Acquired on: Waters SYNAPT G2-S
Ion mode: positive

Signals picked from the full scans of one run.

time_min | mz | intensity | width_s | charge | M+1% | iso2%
14.61 | 174.973 | 4.6e2 | 72 | - | - | -
14.61 | 404.170 | 4.3e2 | 20 | - | - | -
14.61 | 546.277 | 4.0e2 | 25 | - | - | -
14.61 | 117.102 | 3.0e2 | 23 | - | - | -
14.66 | 193.131 | 6.7e2 | 48 | - | - | -
14.66 | 198.918 | 4.3e2 | 128 | - | - | -
14.66 | 122.956 | 4.2e2 | 101 | - | - | -
14.74 | 283.012 | 6.5e2 | 108 | - | - | -
14.74 | 241.236 | 6.0e2 | 40 | - | - | -
14.74 | 248.184 | 5.9e2 | 45 | - | - | -
14.74 | 171.054 | 5.2e2 | 23 | - | - | -
14.74 | 163.988 | 4.2e2 | 65 | - | - | -
14.74 | 139.951 | 4.1e2 | 101 | - | - | -
14.80 | 155.978 | 1.1e3 | 174 | - | - | -
14.80 | 170.136 | 4.2e2 | 41 | - | - | -
14.80 | 400.036 | 3.8e2 | 129 | - | - | -
14.80 | 157.043 | 3.8e2 | 88 | - | - | -
14.80 | 119.088 | 3.8e2 | 92 | - | - | -
14.80 | 269.266 | 3.6e2 | 28 | - | - | -
14.80 | 184.169 | 3.6e2 | 56 | - | - | -
14.80 | 103.076 | 3.4e2 | 35 | - | - | -
14.80 | 154.122 | 3.4e2 | 40 | - | - | -
14.80 | 240.999 | 3.3e2 | 40 | - | - | -
14.86 | 279.012 | 7.8e2 | 149 | - | - | -
14.86 | 402.073 | 6.4e2 | 98 | - | - | -
14.86 | 309.189 | 5.3e2 | 61 | - | - | -
14.86 | 375.998 | 5.1e2 | 105 | - | - | -
14.86 | 170.092 | 4.8e2 | 25 | - | - | -
14.86 | 252.125 | 3.2e2 | 28 | - | - | -
14.86 | 191.020 | 2.9e2 | 28 | - | - | -
14.94 | 184.073 | 1.2e3 | 20 | - | - | -
14.94 | 836.225 | 1.1e3 | 52 | - | - | -
14.94 | 376.998 | 4.4e2 | 56 | - | - | -
14.94 | 495.020 | 3.8e2 | 60 | - | - | -
15.00 | 383.061 | 1.2e3 | 149 | - | - | -
15.00 | 419.041 | 5.3e2 | 41 | - | - | -
15.00 | 750.526 | 4.3e2 | 28 | - | - | -
15.00 | 170.130 | 4.2e2 | 85 | - | - | -
15.00 | 292.190 | 3.7e2 | 57 | - | - | -
15.08 | 265.035 | 7.0e2 | 146 | - | - | -
15.08 | 241.233 | 6.7e2 | 20 | - | - | -
15.08 | 306.307 | 5.0e2 | 65 | - | - | -
15.08 | 249.195 | 3.7e2 | 23 | - | - | -
15.08 | 187.126 | 3.5e2 | 85 | - | - | -
15.08 | 236.148 | 3.1e2 | 73 | - | - | -
15.14 | 161.024 | 1.3e3 | 198 | - | - | -
15.14 | 245.027 | 1.2e3 | 141 | - | - | -
15.14 | 299.021 | 9.3e2 | 77 | - | - | -
15.14 | 158.959 | 8.2e2 | 120 | - | - | -
15.14 | 105.954 | 7.7e2 | 105 | - | - | -
15.14 | 210.158 | 7.0e2 | 93 | - | - | -
15.14 | 127.073 | 6.9e2 | 226 | - | - | -
15.14 | 220.990 | 6.6e2 | 198 | - | - | -
15.14 | 307.201 | 5.9e2 | 130 | - | - | -
15.14 | 479.048 | 3.5e2 | 32 | - | - | -
15.14 | 441.294 | 3.5e2 | 48 | - | - | -
15.14 | 135.080 | 3.4e2 | 73 | - | - | -
15.21 | 143.013 | 8.6e2 | 121 | - | - | -
15.21 | 357.211 | 5.0e2 | 133 | - | - | -
15.21 | 280.189 | 4.3e2 | 96 | - | - | -
15.21 | 325.212 | 4.1e2 | 48 | - | - | -
15.21 | 235.179 | 3.9e2 | 28 | - | - | -
15.27 | 343.296 | 7.2e2 | 156 | - | - | -
15.27 | 375.099 | 7.1e2 | 105 | - | - | -
15.27 | 151.097 | 4.4e2 | 28 | - | - | -
15.27 | 240.001 | 4.2e2 | 28 | - | - | -
15.27 | 253.143 | 3.2e2 | 60 | - | - | -
15.33 | 120.982 | 7.4e2 | 77 | - | - | -
15.33 | 153.091 | 4.5e2 | 60 | - | - | -
15.33 | 237.161 | 4.1e2 | 28 | - | - | -
15.33 | 273.168 | 3.9e2 | 28 | - | - | -
15.33 | 459.473 | 3.8e2 | 20 | - | - | -
15.33 | 179.118 | 3.3e2 | 60 | - | - | -
15.41 | 151.862 | 4.5e2 | 105 | - | - | -
15.41 | 326.381 | 4.4e2 | 28 | - | - | -
15.41 | 176.107 | 4.2e2 | 52 | - | - | -
15.41 | 208.132 | 3.9e2 | 41 | - | - | -
15.41 | 146.980 | 3.3e2 | 40 | - | - | -
15.41 | 693.176 | 2.3e2 | 48 | - | - | -
15.47 | 152.107 | 9.0e2 | 162 | - | - | -
15.47 | 212.237 | 6.5e2 | 48 | - | - | -
15.47 | 475.001 | 5.4e2 | 82 | - | - | -
15.47 | 487.503 | 3.9e2 | 20 | - | - | -
15.47 | 153.860 | 3.9e2 | 73 | - | - | -
15.55 | 223.064 | 8.8e2 | 134 | - | - | -
15.55 | 431.085 | 7.8e2 | 25 | - | - | -
15.55 | 799.621 | 5.2e2 | 20 | - | - | -
15.55 | 771.641 | 4.0e2 | 24 | - | - | -
15.55 | 802.244 | 3.7e2 | 50 | - | - | -
15.55 | 351.098 | 3.7e2 | 73 | - | - | -
15.55 | 345.989 | 3.6e2 | 32 | - | - | -
15.61 | 103.956 | 1.3e3 | 323 | - | - | -
15.61 | 787.616 | 1.3e3 | 32 | 1 | 55 | -
15.61 | 813.633 | 1.3e3 | 28 | 1 | 48 | -
15.61 | 194.886 | 1.2e3 | 77 | - | - | -
15.61 | 801.641 | 1.2e3 | 25 | 1 | 51 | -
15.61 | 827.656 | 7.0e2 | 45 | - | - | -
15.61 | 252.940 | 6.3e2 | 70 | - | - | -
15.61 | 224.060 | 5.6e2 | 28 | - | - | -
15.61 | 767.691 | 5.1e2 | 53 | - | - | -
15.61 | 761.604 | 4.6e2 | 44 | - | - | -
15.61 | 762.601 | 4.4e2 | 25 | - | - | -
15.61 | 224.165 | 4.3e2 | 81 | - | - | -
15.61 | 840.710 | 3.6e2 | 28 | - | - | -
15.61 | 233.916 | 3.4e2 | 41 | - | - | -
15.69 | 780.703 | 1.5e3 | 20 | 1 | 39 | -
15.69 | 827.647 | 1.1e3 | 25 | 1 | 74 | -
15.69 | 803.660 | 1.0e3 | 28 | - | - | -
15.69 | 818.716 | 9.3e2 | 20 | 1 | 66 | -
15.69 | 807.714 | 9.1e2 | 28 | - | - | -
15.69 | 806.719 | 9.0e2 | 28 | - | - | -
15.69 | 801.625 | 9.0e2 | 37 | - | - | -
15.69 | 754.689 | 9.0e2 | 25 | - | - | -
15.69 | 775.621 | 8.0e2 | 24 | - | - | -
15.69 | 286.988 | 8.0e2 | 40 | - | - | -
15.69 | 839.648 | 7.6e2 | 24 | 1 | 59 | -
15.69 | 785.660 | 7.1e2 | 20 | - | - | -
15.69 | 235.913 | 5.9e2 | 80 | - | - | -
15.69 | 811.677 | 5.5e2 | 28 | - | - | -
15.69 | 509.454 | 4.0e2 | 20 | - | - | -
15.69 | 268.999 | 3.9e2 | 28 | - | - | -
15.69 | 418.994 | 3.7e2 | 40 | - | - | -
15.74 | 400.983 | 1.2e3 | 105 | - | - | -
15.74 | 211.913 | 9.8e2 | 65 | - | - | -
15.74 | 792.702 | 9.0e2 | 32 | 1 | 71 | -
15.74 | 265.019 | 6.8e2 | 60 | - | - | -
15.74 | 191.001 | 6.7e2 | 65 | - | - | -
15.74 | 773.661 | 6.7e2 | 15 | - | - | -
15.74 | 192.980 | 6.0e2 | 117 | - | - | -
15.74 | 775.613 | 5.7e2 | 60 | - | - | -
15.74 | 250.941 | 5.3e2 | 62 | - | - | -
15.74 | 196.884 | 3.9e2 | 28 | - | - | -
15.74 | 792.666 | 3.5e2 | 57 | - | - | -
15.74 | 209.029 | 3.4e2 | 57 | - | - | -
15.80 | 801.690 | 1.5e3 | 25 | - | - | -
15.80 | 343.015 | 1.3e3 | 117 | - | - | -
15.80 | 799.676 | 9.6e2 | 25 | - | - | -
15.80 | 722.514 | 9.5e2 | 85 | - | - | -
15.80 | 839.709 | 7.6e2 | 33 | - | - | -
15.80 | 766.686 | 7.3e2 | 28 | - | - | -
15.80 | 787.677 | 7.3e2 | 37 | 1 | 65 | -
15.80 | 208.033 | 7.1e2 | 212 | - | - | -
15.80 | 813.687 | 6.5e2 | 40 | 1 | 83 | -
15.80 | 847.764 | 6.1e2 | 24 | - | - | -
15.80 | 441.298 | 4.7e2 | 72 | - | - | -
15.80 | 191.055 | 4.6e2 | 53 | - | - | -
15.80 | 599.500 | 4.4e2 | 37 | - | - | -
15.80 | 402.981 | 3.7e2 | 37 | - | - | -
15.80 | 225.006 | 3.3e2 | 49 | - | - | -
15.80 | 210.013 | 3.2e2 | 33 | - | - | -
15.88 | 827.706 | 1.5e3 | 24 | 1 | 42 | -
15.88 | 523.470 | 1.2e3 | 32 | - | - | -
15.88 | 549.485 | 9.5e2 | 28 | - | - | -
15.88 | 291.994 | 9.3e2 | 154 | - | - | -
15.88 | 223.027 | 8.6e2 | 28 | - | - | -
15.88 | 841.720 | 7.7e2 | 33 | - | - | -
15.88 | 489.053 | 7.0e2 | 109 | - | - | -
15.88 | 575.501 | 7.0e2 | 57 | - | - | -
15.88 | 815.636 | 5.9e2 | 60 | - | - | -
15.88 | 563.500 | 5.6e2 | 21 | - | - | -
15.88 | 445.120 | 4.0e2 | 73 | - | - | -
15.88 | 239.176 | 3.9e2 | 28 | - | - | -
15.88 | 759.648 | 3.5e2 | 32 | - | - | -
15.88 | 651.143 | 3.4e2 | 32 | - | - | -
15.94 | 846.749 | 1.2e3 | 41 | - | - | -
15.94 | 537.486 | 1.1e3 | 35 | - | - | -
15.94 | 209.915 | 8.4e2 | 65 | - | - | -
15.94 | 282.993 | 6.9e2 | 130 | - | - | -
15.94 | 842.733 | 5.9e2 | 21 | - | - | -
15.94 | 325.987 | 5.9e2 | 102 | - | - | -
15.94 | 179.035 | 4.7e2 | 57 | - | - | -
15.94 | 372.102 | 3.8e2 | 50 | - | - | -
15.94 | 570.593 | 3.8e2 | 32 | - | - | -
15.94 | 281.014 | 2.7e2 | 37 | - | - | -
16.02 | 815.712 | 1.1e3 | 32 | - | - | -
16.02 | 358.067 | 8.0e2 | 110 | - | - | -
16.02 | 603.531 | 7.9e2 | 28 | - | - | -
16.02 | 233.914 | 6.9e2 | 72 | - | - | -
16.02 | 565.516 | 6.9e2 | 32 | - | - | -
16.02 | 668.618 | 6.9e2 | 40 | - | - | -
16.02 | 308.025 | 6.1e2 | 142 | - | - | -
16.02 | 601.515 | 5.9e2 | 49 | - | - | -
16.02 | 821.744 | 5.8e2 | 25 | - | - | -
16.02 | 210.991 | 5.7e2 | 65 | - | - | -
16.02 | 490.054 | 4.6e2 | 53 | - | - | -
16.02 | 267.967 | 3.9e2 | 28 | - | - | -
16.02 | 147.066 | 2.9e2 | 32 | - | - | -
16.08 | 577.517 | 1.3e3 | 32 | - | - | -
16.08 | 209.012 | 1.3e3 | 167 | - | - | -
16.08 | 430.090 | 9.4e2 | 32 | - | - | -
16.08 | 327.080 | 7.1e2 | 44 | - | - | -
16.08 | 752.228 | 6.1e2 | 45 | - | - | -
16.08 | 268.995 | 5.9e2 | 73 | - | - | -
16.08 | 768.691 | 5.1e2 | 37 | - | - | -
16.08 | 577.124 | 5.1e2 | 97 | - | - | -
16.08 | 833.704 | 4.7e2 | 32 | - | - | -
16.08 | 672.521 | 3.9e2 | 49 | - | - | -
16.16 | 371.101 | 1.0e3 | 154 | - | - | -
16.16 | 248.058 | 5.4e2 | 117 | - | - | -
16.16 | 786.591 | 5.1e2 | 49 | - | - | -
16.16 | 843.744 | 4.2e2 | 28 | - | - | -
16.16 | 348.158 | 2.6e2 | 52 | - | - | -
16.22 | 152.107 | 9.2e2 | 162 | - | - | -
16.22 | 413.265 | 6.2e2 | 97 | - | - | -
16.22 | 309.189 | 5.5e2 | 25 | - | - | -
16.22 | 212.164 | 4.8e2 | 78 | - | - | -
16.22 | 407.334 | 4.5e2 | 44 | - | - | -
16.22 | 737.633 | 3.6e2 | 49 | - | - | -
16.22 | 445.081 | 3.2e2 | 28 | - | - | -
16.28 | 522.595 | 1.1e3 | 74 | - | - | -
16.28 | 267.997 | 9.1e2 | 77 | - | - | -
16.36 | 539.161 | 8.8e2 | 33 | - | - | -
16.36 | 105.034 | 7.2e2 | 162 | - | - | -
16.36 | 170.118 | 6.9e2 | 37 | - | - | -
16.36 | 556.439 | 6.3e2 | 129 | 1 | 45 | -
16.36 | 187.126 | 4.7e2 | 102 | - | - | -
16.36 | 578.126 | 4.6e2 | 33 | - | - | -
16.36 | 788.604 | 3.4e2 | 57 | - | - | -
16.42 | 358.012 | 8.7e2 | 77 | - | - | -
16.42 | 177.112 | 6.3e2 | 85 | - | - | -
16.42 | 301.004 | 5.9e2 | 122 | - | - | -
16.42 | 468.387 | 5.3e2 | 181 | - | - | -
16.42 | 373.063 | 4.9e2 | 147 | - | - | -
16.42 | 813.632 | 3.6e2 | 20 | - | - | -
16.42 | 628.497 | 3.5e2 | 57 | - | - | -
16.42 | 259.282 | 3.5e2 | 33 | - | - | -
16.50 | 102.092 | 1.2e3 | 97 | - | - | -
16.50 | 298.046 | 8.0e2 | 151 | - | - | -
16.50 | 252.196 | 5.5e2 | 173 | - | - | -
16.50 | 710.210 | 5.5e2 | 45 | - | - | -
16.50 | 118.065 | 5.4e2 | 146 | - | - | -
16.50 | 193.146 | 5.2e2 | 17 | - | - | -
16.50 | 311.203 | 5.1e2 | 85 | - | - | -
16.50 | 810.735 | 4.9e2 | 21 | - | - | -
16.50 | 133.013 | 4.1e2 | 32 | - | - | -
16.50 | 388.251 | 3.9e2 | 28 | - | - | -
16.50 | 251.176 | 3.8e2 | 105 | - | - | -
16.50 | 816.633 | 3.2e2 | 25 | - | - | -
16.50 | 728.594 | 2.8e2 | 32 | - | - | -
16.55 | 512.412 | 7.1e2 | 147 | - | - | -
16.55 | 359.009 | 6.8e2 | 28 | - | - | -
16.55 | 173.079 | 6.5e2 | 130 | - | - | -
16.55 | 222.084 | 4.4e2 | 171 | - | - | -
16.55 | 652.409 | 3.9e2 | 49 | - | - | -
16.55 | 401.983 | 3.5e2 | 24 | - | - | -
16.55 | 119.086 | 3.3e2 | 28 | - | - | -
16.55 | 416.980 | 3.1e2 | 40 | - | - | -
16.63 | 210.185 | 1.1e3 | 199 | - | - | -
16.63 | 227.183 | 1.0e3 | 486 | - | - | -
16.63 | 764.224 | 6.7e2 | 52 | - | - | -
16.63 | 693.176 | 6.3e2 | 69 | - | - | -
16.63 | 431.086 | 5.9e2 | 126 | - | - | -
16.63 | 182.172 | 5.3e2 | 20 | - | - | -
16.63 | 199.180 | 4.4e2 | 198 | - | - | -
16.63 | 831.666 | 3.9e2 | 49 | - | - | -
16.69 | 327.078 | 9.9e2 | 42 | - | - | -
16.69 | 750.527 | 8.7e2 | 57 | - | - | -
16.69 | 234.185 | 7.6e2 | 179 | - | - | -
16.69 | 322.211 | 5.4e2 | 57 | - | - | -
16.69 | 668.610 | 5.1e2 | 49 | - | - | -
16.69 | 343.296 | 5.0e2 | 49 | - | - | -
16.69 | 236.201 | 4.2e2 | 74 | - | - | -
16.69 | 132.102 | 4.2e2 | 33 | - | - | -
16.69 | 839.236 | 3.4e2 | 65 | - | - | -
16.69 | 200.129 | 3.3e2 | 49 | - | - | -
16.75 | 309.189 | 7.3e2 | 186 | - | - | -
16.75 | 505.103 | 6.7e2 | 134 | - | - | -
16.75 | 845.703 | 6.3e2 | 28 | - | - | -
16.75 | 176.107 | 6.1e2 | 77 | - | - | -
16.75 | 224.165 | 6.0e2 | 110 | - | - | -
16.75 | 220.170 | 4.9e2 | 85 | - | - | -
16.75 | 792.673 | 4.0e2 | 37 | - | - | -
16.75 | 308.027 | 3.6e2 | 45 | - | - | -
16.75 | 253.192 | 3.2e2 | 62 | - | - | -
16.83 | 226.144 | 9.8e2 | 187 | - | - | -
16.83 | 170.137 | 8.9e2 | 90 | - | - | -
16.83 | 280.191 | 6.4e2 | 117 | - | - | -
16.83 | 210.170 | 6.0e2 | 53 | - | - | -
16.83 | 723.513 | 5.9e2 | 37 | - | - | -
16.83 | 829.660 | 5.5e2 | 102 | - | - | -
16.83 | 797.647 | 4.7e2 | 35 | - | - | -
16.83 | 184.170 | 3.9e2 | 85 | - | - | -
16.83 | 198.186 | 3.7e2 | 20 | - | - | -
16.83 | 311.294 | 3.0e2 | 20 | - | - | -
16.89 | 206.118 | 1.4e3 | 130 | - | - | -
16.89 | 822.742 | 7.6e2 | 37 | - | - | -
16.89 | 814.632 | 5.1e2 | 49 | - | - | -
16.89 | 740.459 | 4.2e2 | 53 | - | - | -
16.89 | 359.015 | 4.1e2 | 53 | - | - | -
16.89 | 459.279 | 3.4e2 | 49 | - | - | -
16.89 | 210.991 | 3.0e2 | 45 | - | - | -
16.97 | 195.157 | 1.2e3 | 89 | - | - | -
16.97 | 268.000 | 8.2e2 | 40 | - | - | -
16.97 | 151.097 | 7.9e2 | 192 | - | - | -
16.97 | 834.764 | 7.4e2 | 21 | - | - | -
16.97 | 195.112 | 7.1e2 | 94 | - | - | -
16.97 | 290.174 | 6.2e2 | 69 | - | - | -
16.97 | 265.020 | 5.6e2 | 154 | - | - | -
16.97 | 445.084 | 4.5e2 | 35 | - | - | -
16.97 | 540.161 | 4.1e2 | 37 | - | - | -
16.97 | 135.080 | 3.2e2 | 28 | - | - | -
16.97 | 754.693 | 3.1e2 | 28 | - | - | -
17.03 | 750.516 | 1.1e3 | 65 | - | - | -
17.03 | 363.309 | 8.2e2 | 74 | - | - | -
17.03 | 835.747 | 7.0e2 | 57 | - | - | -
17.03 | 725.226 | 6.9e2 | 89 | - | - | -
17.03 | 817.661 | 6.6e2 | 64 | - | - | -
17.03 | 237.160 | 6.0e2 | 134 | - | - | -
17.03 | 400.988 | 5.9e2 | 28 | - | - | -
17.03 | 193.143 | 4.7e2 | 25 | - | - | -
17.03 | 262.180 | 4.4e2 | 94 | - | - | -
17.03 | 824.747 | 4.4e2 | 28 | - | - | -
17.03 | 253.142 | 3.5e2 | 70 | - | - | -
17.03 | 546.396 | 3.0e2 | 28 | - | - | -
17.03 | 318.280 | 2.9e2 | 49 | - | - | -
17.11 | 838.236 | 9.2e2 | 114 | - | - | -
17.11 | 149.060 | 8.6e2 | 77 | - | - | -
17.11 | 281.187 | 6.2e2 | 85 | - | - | -
17.11 | 564.360 | 5.0e2 | 65 | - | - | -
17.11 | 780.703 | 4.8e2 | 77 | - | - | -
17.11 | 584.470 | 4.7e2 | 32 | - | - | -
17.11 | 768.704 | 4.5e2 | 182 | - | - | -
17.11 | 241.236 | 3.9e2 | 45 | - | - | -
17.11 | 482.403 | 3.8e2 | 49 | - | - | -
17.11 | 842.667 | 3.3e2 | 53 | - | - | -
17.17 | 664.455 | 1.4e3 | 94 | 1 | 39 | -
17.17 | 519.137 | 9.5e2 | 77 | - | - | -
17.17 | 504.106 | 8.0e2 | 166 | - | - | -
17.17 | 294.207 | 7.5e2 | 24 | - | - | -
17.17 | 372.064 | 7.3e2 | 134 | - | - | -
17.17 | 149.045 | 5.8e2 | 170 | - | - | -
17.17 | 344.992 | 5.8e2 | 117 | - | - | -
17.17 | 552.633 | 5.0e2 | 202 | - | - | -
17.17 | 407.337 | 4.7e2 | 35 | - | - | -
17.17 | 209.030 | 4.7e2 | 94 | - | - | -
17.17 | 540.443 | 4.2e2 | 20 | - | - | -
17.17 | 158.154 | 3.9e2 | 40 | - | - | -
17.17 | 793.697 | 3.8e2 | 42 | - | - | -
17.17 | 220.168 | 3.8e2 | 35 | - | - | -
17.17 | 766.681 | 3.7e2 | 24 | - | - | -
17.22 | 181.134 | 9.8e2 | 119 | - | - | -
17.22 | 327.076 | 9.5e2 | 85 | - | - | -
17.22 | 693.180 | 7.8e2 | 98 | - | - | -
17.22 | 690.202 | 6.0e2 | 81 | - | - | -
17.22 | 127.073 | 5.1e2 | 119 | - | - | -
17.22 | 357.212 | 4.6e2 | 37 | - | - | -
17.22 | 816.643 | 4.3e2 | 44 | - | - | -
17.22 | 795.714 | 4.3e2 | 37 | - | - | -
17.22 | 388.254 | 4.1e2 | 24 | - | - | -
17.22 | 179.118 | 4.1e2 | 64 | - | - | -
17.22 | 369.429 | 3.6e2 | 28 | - | - | -
17.22 | 299.163 | 3.1e2 | 42 | - | - | -
17.31 | 294.206 | 8.8e2 | 204 | - | - | -
17.31 | 723.505 | 7.6e2 | 42 | - | - | -
17.31 | 751.523 | 6.4e2 | 130 | - | - | -
17.31 | 418.034 | 5.6e2 | 97 | - | - | -
17.31 | 341.352 | 5.4e2 | 126 | - | - | -
17.31 | 147.065 | 4.4e2 | 53 | - | - | -
17.31 | 221.140 | 2.7e2 | 28 | - | - | -
17.36 | 177.112 | 8.9e2 | 240 | - | - | -
17.36 | 577.125 | 6.4e2 | 105 | - | - | -
17.36 | 322.212 | 6.2e2 | 149 | - | - | -
17.36 | 539.156 | 6.0e2 | 37 | - | - | -
17.36 | 207.149 | 5.2e2 | 247 | - | - | -
17.36 | 343.293 | 4.6e2 | 49 | - | - | -
17.36 | 154.123 | 4.5e2 | 40 | - | - | -
17.36 | 109.101 | 4.3e2 | 89 | - | - | -
17.36 | 413.268 | 4.0e2 | 85 | - | - | -
17.36 | 818.670 | 3.9e2 | 65 | - | - | -
17.36 | 688.517 | 3.6e2 | 45 | - | - | -
17.36 | 445.262 | 3.6e2 | 45 | - | - | -
17.36 | 844.689 | 3.5e2 | 45 | - | - | -
17.36 | 832.672 | 3.0e2 | 45 | - | - | -
17.36 | 765.211 | 2.9e2 | 69 | - | - | -
17.44 | 237.079 | 8.8e2 | 45 | - | - | -
17.44 | 324.326 | 6.3e2 | 187 | - | - | -
17.44 | 600.466 | 6.0e2 | 94 | - | - | -
17.44 | 836.749 | 5.6e2 | 77 | - | - | -
17.44 | 164.107 | 5.3e2 | 126 | - | - | -
17.44 | 194.118 | 5.1e2 | 74 | - | - | -
17.44 | 780.147 | 4.9e2 | 37 | - | - | -
17.44 | 290.014 | 4.9e2 | 187 | - | - | -
17.44 | 607.386 | 4.9e2 | 74 | - | - | -
17.44 | 351.099 | 3.7e2 | 28 | - | - | -
17.44 | 252.206 | 3.6e2 | 28 | - | - | -
17.50 | 689.206 | 8.8e2 | 28 | - | - | -
17.50 | 323.196 | 7.4e2 | 187 | - | - | -
17.50 | 820.739 | 6.8e2 | 62 | - | - | -
17.50 | 415.253 | 6.1e2 | 175 | - | - | -
17.50 | 809.736 | 6.1e2 | 90 | - | - | -
17.50 | 780.245 | 5.5e2 | 33 | - | - | -
17.50 | 292.189 | 5.4e2 | 105 | - | - | -
17.50 | 797.741 | 5.3e2 | 114 | - | - | -
17.50 | 167.118 | 4.9e2 | 89 | - | - | -
17.50 | 764.539 | 4.7e2 | 130 | - | - | -
17.50 | 783.724 | 4.2e2 | 146 | - | - | -
17.50 | 149.083 | 3.7e2 | 69 | - | - | -
17.50 | 714.589 | 3.4e2 | 25 | - | - | -
17.58 | 133.086 | 1.3e3 | 309 | - | - | -
17.58 | 802.256 | 1.2e3 | 32 | - | - | -
